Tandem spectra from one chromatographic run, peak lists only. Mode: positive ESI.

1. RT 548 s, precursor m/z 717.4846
115.0720 362
117.0865 751
144.0742 213
157.0995 244
175.1268 374
197.1098 280
233.1682 386
255.1512 244
313.1879 296
331.1997 225
389.2377 756
447.2787 999
448.2837 391
505.3175 814
506.3203 286
563.3593 518
621.3989 397
622.4022 271
679.4362 304
680.4494 230
713.7803 412
714.1135 295

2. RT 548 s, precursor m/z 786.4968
117.0863 18
175.1278 27
186.1198 17
291.2059 16
361.2125 18
447.2784 29
477.2895 19
505.2879 19
621.4073 21
651.4021 18
726.7910 22
727.1210 17
727.4615 15
728.7790 16
731.4651 16
742.4620 33
742.7980 29
757.4935 49
758.4973 23
767.4966 22
784.7967 17
786.4960 999

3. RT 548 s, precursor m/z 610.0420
117.0906 121
133.0835 83
175.1287 105
227.1073 88
255.1534 102
333.1431 110
366.2089 102
371.2215 105
377.2050 84
389.2378 86
395.2383 98
431.7532 93
432.2489 93
433.2309 83
437.2394 89
439.2672 143
447.2777 126
477.2925 98
526.3289 92
535.3359 91
607.3911 98
610.0415 999

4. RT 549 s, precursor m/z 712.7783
99.0793 25
108.0811 24
115.0714 32
117.0861 28
133.0835 32
221.1314 32
389.2415 31
397.2332 25
405.2373 31
407.2113 32
447.2635 26
469.2714 30
542.3071 25
653.4124 48
653.7465 54
658.0958 25
679.4354 36
710.0840 31
710.4234 51
710.7605 48
711.0908 23
712.7784 999

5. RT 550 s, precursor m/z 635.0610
103.0356 25
115.0696 20
117.0859 38
175.1268 21
184.8772 22
331.1880 21
424.2397 20
446.2617 23
447.2348 21
447.2807 31
451.2270 22
505.3132 34
505.8001 29
509.2638 25
563.3524 37
621.3958 29
632.1288 28
632.3807 63
632.6302 39
632.7045 23
633.4100 21
635.0599 999

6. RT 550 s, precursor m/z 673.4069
103.0335 68
144.0739 60
261.1263 54
329.1843 71
377.1612 51
389.2366 70
396.2042 61
396.2358 67
417.2259 52
447.2827 73
461.2718 59
483.2704 54
505.3017 59
555.8373 64
605.3550 54
620.3658 109
621.3845 66
649.3982 51
649.7357 187
654.7462 52
671.3951 75
673.4081 999

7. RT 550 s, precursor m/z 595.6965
103.0360 49
108.0830 68
117.0833 55
133.0793 49
157.1181 62
233.1617 74
255.1442 97
261.1192 56
301.1287 58
331.2006 54
361.1989 50
373.1959 52
388.2179 89
389.2288 99
410.2471 50
417.2297 51
417.2552 60
463.2657 51
475.2732 72
505.3116 74
576.0216 63
595.6942 999

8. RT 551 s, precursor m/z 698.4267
89.0550 20
115.0682 21
117.0850 30
144.0723 24
347.1873 20
418.2342 23
435.2261 23
447.2686 21
469.2585 17
507.2931 22
527.2892 18
563.3291 24
579.3448 19
595.3314 18
638.7291 20
639.3883 17
643.4065 17
681.4094 21
695.4026 32
695.7372 40
696.3886 41
698.4275 999

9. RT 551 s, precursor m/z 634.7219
87.0442 51
103.0358 42
117.0855 61
175.1266 34
313.1819 37
331.1907 39
349.1777 45
361.1964 32
371.2177 34
388.2118 33
389.2328 48
390.2454 30
429.2527 33
431.2547 31
447.2610 59
461.2666 34
505.2945 42
506.3112 37
632.1378 53
632.3655 33
633.0366 35
634.7215 999

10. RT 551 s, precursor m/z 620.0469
175.1241 40
305.1440 38
313.1804 33
329.9453 31
349.9482 29
351.9394 29
389.2289 67
393.9525 68
396.2217 48
396.7267 35
409.7498 30
413.9584 49
415.9544 61
447.2685 40
455.9641 48
475.9716 54
477.9633 64
484.2925 27
539.9813 196
557.9897 78
563.3414 27
620.0462 999

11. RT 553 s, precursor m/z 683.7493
108.0791 19
117.0870 23
305.1438 21
324.1482 17
389.2316 19
391.2083 20
418.2272 17
425.2331 22
447.2637 19
468.2849 18
476.2693 21
505.3105 17
567.3071 27
621.4019 24
635.0570 36
639.3610 27
664.7490 16
680.7310 28
681.0602 33
681.4043 37
681.7271 22
683.7485 999

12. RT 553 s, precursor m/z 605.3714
115.0697 25
117.0861 36
133.0770 57
305.1468 27
331.1880 25
345.1859 37
361.2015 30
363.1835 36
371.2278 25
375.2033 30
389.2305 34
424.7513 28
432.7392 26
447.2675 38
453.2778 26
490.2929 27
505.3053 35
506.3115 28
549.3425 37
563.3423 27
603.3727 32
605.3685 999

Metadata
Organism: Mus musculus
MS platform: maXis
Sample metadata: treatment: drinking water only (control); treatment stage: Post-treatment; time: day after treatment: d14; method: C18 reverse phase, positive ESI LC-MS/MS; material: feces
